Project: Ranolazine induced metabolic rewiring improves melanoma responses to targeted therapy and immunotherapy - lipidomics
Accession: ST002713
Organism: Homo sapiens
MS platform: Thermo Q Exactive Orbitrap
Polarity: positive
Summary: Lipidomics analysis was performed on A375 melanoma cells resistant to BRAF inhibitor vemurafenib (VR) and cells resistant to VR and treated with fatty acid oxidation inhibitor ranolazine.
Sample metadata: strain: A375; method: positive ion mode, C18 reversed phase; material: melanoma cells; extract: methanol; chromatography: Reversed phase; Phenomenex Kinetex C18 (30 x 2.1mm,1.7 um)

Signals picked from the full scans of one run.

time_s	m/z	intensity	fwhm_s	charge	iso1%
229	371.207	5.8e4	65	-	-
229	360.201	5.7e4	65	-	-
229	165.128	4.8e4	64	-	-
229	422.239	4.4e4	63	-	-
229	416.227	4.2e4	65	-	-
230	169.170	2.2e5	101	-	-
230	522.292	4.3e4	60	-	-
230	276.181	3.9e4	65	-	-
230	444.259	3.4e4	26	-	-
230	327.254	3.4e4	10	-	-
230	348.166	3.3e4	27	-	-
231	274.165	9.5e4	96	-	-
231	186.113	7.0e4	69	-	-
231	329.196	6.2e4	66	-	-
231	478.266	4.9e4	63	-	-
231	337.201	4.8e4	61	-	-
231	193.086	3.9e4	63	-	-
231	317.160	3.7e4	57	-	-
231	462.234	3.5e4	20	-	-
231	548.344	3.5e4	17	-	-
231	520.313	3.2e4	18	-	-
232	276.145	7.7e4	90	-	-
232	364.197	7.0e4	87	-	-
232	167.071	6.9e4	90	-	-
232	346.186	6.8e4	66	-	-
232	207.102	5.4e4	66	-	-
234	255.159	1.2e5	110	-	-
234	210.121	8.4e4	88	-	-
234	323.186	7.8e4	94	-	-
234	420.224	6.4e4	86	-	-
234	265.180	5.2e4	69	-	-
234	398.239	4.2e4	60	-	-
234	344.207	4.1e4	64	-	-
234	167.143	3.8e4	16	-	-
234	492.405	3.7e4	13	-	-
234	239.201	3.6e4	8	-	-
234	455.264	3.5e4	57	-	-
234	385.186	3.5e4	14	-	-
234	326.197	3.3e4	14	-	-
234	314.160	3.2e4	22	-	-
234	562.396	3.2e4	10	-	-
235	239.128	1.2e5	122	-	-
235	348.202	1.2e5	101	-	-
235	278.160	8.9e4	90	-	-
235	268.155	4.8e4	65	-	-
235	401.218	4.1e4	65	-	-
235	216.123	3.6e4	64	-	-
235	548.380	3.2e4	20	-	-
235	125.096	3.2e4	16	-	-
235	548.308	3.2e4	8	-	-
235	423.384	3.1e4	10	-	-
236	132.133	4.5e4	40	-	-
236	248.150	4.0e4	66	-	-
236	476.250	3.6e4	21	-	-
236	217.123	3.5e4	51	-	-
236	296.186	3.0e4	5	-	-
238	285.134	4.6e4	68	-	-
238	432.223	3.9e4	63	-	-
238	241.222	3.5e4	16	-	-
238	502.302	3.2e4	13	-	-
239	365.196	3.4e4	30	-	-
240	518.297	3.7e4	8	-	-
242	442.316	3.7e4	38	-	-
242	358.259	3.2e4	27	-	-
243	239.225	1.0e5	57	-	-
243	252.228	4.8e4	52	-	-
243	502.375	3.9e4	12	-	-
243	167.155	3.5e4	25	-	-
243	379.321	3.1e4	9	-	-
243	558.365	2.9e4	20	-	-
243	324.181	2.9e4	10	-	-
244	225.210	2.6e5	57	-	-
244	211.194	2.1e5	56	-	-
244	227.207	8.2e4	57	-	-
244	576.375	3.2e4	9	-	-
244	550.324	3.0e4	8	-	-
249	428.250	3.5e4	26	-	-
251	213.191	7.6e4	56	-	-
252	335.190	3.8e4	56	-	-
252	137.060	3.0e4	8	-	-
255	448.270	3.5e4	21	-	-
255	259.118	3.5e4	22	-	-
255	350.181	3.3e4	20	-	-
255	213.185	3.1e4	7	-	-
255	321.279	3.0e4	10	-	-
255	246.134	2.8e4	10	-	-
256	430.244	4.1e4	61	-	-
256	149.060	2.9e4	9	-	-
256	175.148	2.9e4	12	-	-
257	427.233	3.2e4	16	-	-
259	369.352	1.9e5	7	-	-
260	746.606	5.0e4	5	-	-
260	458.348	3.3e4	10	-	-
261	253.216	3.1e4	12	-	-
262	486.306	3.4e4	21	-	-
262	296.186	3.4e4	35	-	-
262	548.307	3.1e4	35	-	-
262	357.228	3.1e4	29	-	-
262	335.222	3.0e4	5	-	-
264	452.250	4.1e4	60	-	-
264	506.334	3.5e4	38	-	-
264	259.118	3.4e4	27	-	-
264	409.258	3.4e4	12	-	-
264	167.143	3.2e4	14	-	-
264	266.139	3.2e4	30	-	-
264	367.285	3.2e4	9	-	-
264	210.149	3.1e4	18	-	-
264	291.196	3.0e4	23	-	-
265	135.081	1.0e5	95	-	-
265	201.112	9.2e4	90	-	-
265	208.118	8.4e4	90	-	-
265	281.139	6.6e4	69	-	-
265	479.321	6.2e4	66	-	-
265	127.123	4.3e4	63	-	-
265	402.212	4.1e4	57	-	-
265	437.436	3.8e4	25	-	-
265	781.572	3.6e4	35	-	-
265	203.143	3.5e4	26	-	-
265	502.302	3.5e4	30	-	-
265	169.134	3.4e4	40	-	-
265	240.233	3.2e4	12	-	-
265	267.232	3.1e4	38	-	-
266	311.149	4.7e4	70	-	-
266	313.180	3.9e4	57	-	-
266	372.202	3.7e4	59	-	-
266	444.259	3.6e4	18	-	-
266	520.276	3.3e4	35	-	-
266	381.191	3.2e4	33	-	-
266	321.170	3.1e4	18	-	-
266	285.206	3.1e4	31	-	-
268	794.585	4.8e4	40	-	-
268	476.250	4.1e4	31	-	-
268	414.285	3.5e4	53	-	-
268	518.297	3.4e4	35	-	-
268	406.280	3.3e4	42	-	-
268	274.129	3.2e4	20	-	-
269	290.082	5.8e4	59	-	-
269	340.197	3.4e4	46	-	-
269	325.238	3.4e4	18	-	-
270	379.214	3.6e4	18	-	-
270	550.323	3.1e4	7	-	-
270	141.055	2.9e4	9	-	-
272	437.274	8.1e4	83	-	-
272	780.569	7.3e4	47	-	-
272	504.281	4.3e4	64	-	-
272	436.234	3.6e4	60	-	-
272	354.212	3.6e4	60	-	-
272	318.155	3.5e4	57	-	-
272	530.370	3.5e4	27	-	-
272	246.170	3.3e4	20	-	-
272	238.144	3.2e4	9	-	-
272	275.149	3.2e4	21	-	-
273	326.197	3.3e4	16	-	-
275	530.334	3.7e4	13	-	-
275	379.321	3.5e4	8	-	-
275	282.170	3.2e4	14	-	-
275	439.379	3.1e4	16	-	-
275	341.233	3.1e4	13	-	-
277	298.165	3.6e4	59	-	-
277	348.166	3.3e4	12	-	-
278	247.051	1.0e5	73	-	-
278	185.081	9.0e4	90	-	-
278	255.123	8.5e4	92	-	-
278	237.113	4.9e4	70	-	-
278	414.234	4.3e4	59	-	-
278	444.332	3.5e4	33	-	-
278	544.385	3.5e4	10	-	-
278	506.333	3.3e4	10	-	-
278	145.101	3.1e4	17	-	-
278	203.092	2.8e4	16	-	-
279	191.107	2.2e5	101	-	-
279	234.134	5.9e4	70	-	-
279	362.181	5.5e4	66	-	-
279	127.076	5.4e4	68	-	-
279	302.160	4.8e4	64	-	-
279	252.160	4.5e4	66	-	-
279	458.275	4.0e4	55	-	-
279	387.202	3.5e4	36	-	-
279	335.222	3.2e4	17	-	-
279	218.139	2.9e4	12	-	-
281	273.134	5.7e4	68	-	-
281	238.213	4.4e4	51	-	-
281	315.144	4.4e4	64	-	-
281	125.060	4.0e4	57	-	-
281	397.332	4.0e4	59	-	-
281	125.096	3.8e4	40	-	-
281	293.211	3.8e4	61	-	-
281	274.274	3.6e4	40	-	-
281	548.380	3.5e4	22	-	-
281	181.134	3.5e4	29	-	-
281	428.250	3.5e4	10	-	-
281	434.312	3.4e4	18	-	-
281	297.207	3.3e4	21	-	-
281	246.134	3.1e4	13	-	-
281	314.160	3.0e4	16	-	-
282	153.055	7.3e4	91	-	-
282	241.107	6.5e4	88	-	-
282	229.107	5.9e4	70	-	-
282	258.134	4.4e4	64	-	-
282	472.292	3.6e4	48	-	-
